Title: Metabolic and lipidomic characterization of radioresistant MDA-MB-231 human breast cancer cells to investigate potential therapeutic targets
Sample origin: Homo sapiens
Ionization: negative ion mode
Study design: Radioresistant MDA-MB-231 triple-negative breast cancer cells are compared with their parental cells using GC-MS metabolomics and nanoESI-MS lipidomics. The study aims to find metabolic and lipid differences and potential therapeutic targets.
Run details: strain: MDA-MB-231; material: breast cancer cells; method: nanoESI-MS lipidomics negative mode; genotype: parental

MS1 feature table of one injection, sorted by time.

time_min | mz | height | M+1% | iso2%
0.02 | 1066.5 | 2.6e3 | - | -
0.02 | 599.7 | 2.1e3 | - | -
0.02 | 593.7 | 5.2e3 | - | -
0.02 | 748.6 | 4.0e3 | - | -
0.02 | 607.8 | 3.9e3 | - | -
0.02 | 577.6 | 3.3e3 | - | -
0.02 | 577.2 | 2.9e3 | - | -
0.02 | 613.7 | 2.6e3 | - | -
0.02 | 548.9 | 2.0e3 | - | -
0.02 | 759.4 | 5.0e3 | - | -
0.02 | 784.7 | 3.7e3 | - | -
0.02 | 833.7 | 3.3e3 | - | -
0.02 | 1037.8 | 2.1e3 | - | -
0.02 | 631.4 | 1.9e3 | - | -
0.03 | 595.8 | 3.6e3 | - | -
0.03 | 1065.5 | 2.8e3 | - | -
0.03 | 783.6 | 2.5e3 | - | -
0.03 | 511.3 | 3.2e3 | - | -
0.03 | 592.8 | 2.5e3 | - | -
0.03 | 1013.4 | 2.1e3 | - | -
0.03 | 626.5 | 2.1e3 | - | -
0.03 | 888.3 | 2.0e3 | - | -
0.03 | 590.4 | 3.9e3 | - | -
0.03 | 583.2 | 5.2e3 | - | -
0.03 | 819.4 | 3.1e3 | 59 | -
0.03 | 1067.2 | 2.2e3 | - | -
0.03 | 783.1 | 2.1e3 | - | -
0.03 | 641.5 | 1.9e3 | - | -
0.04 | 565.7 | 4.2e3 | - | -
0.04 | 552.3 | 3.4e3 | - | -
0.04 | 632.4 | 2.7e3 | - | -
0.04 | 512.3 | 2.6e3 | - | -
0.04 | 1095.9 | 2.3e3 | - | -
0.04 | 744.7 | 2.1e3 | - | -
0.04 | 558.5 | 4.4e3 | - | -
0.04 | 805.4 | 3.0e3 | - | -
0.04 | 806.2 | 2.9e3 | - | -
0.04 | 837.6 | 2.2e3 | - | -
0.04 | 792.4 | 2.1e3 | - | -
0.04 | 861.6 | 4.3e3 | - | -
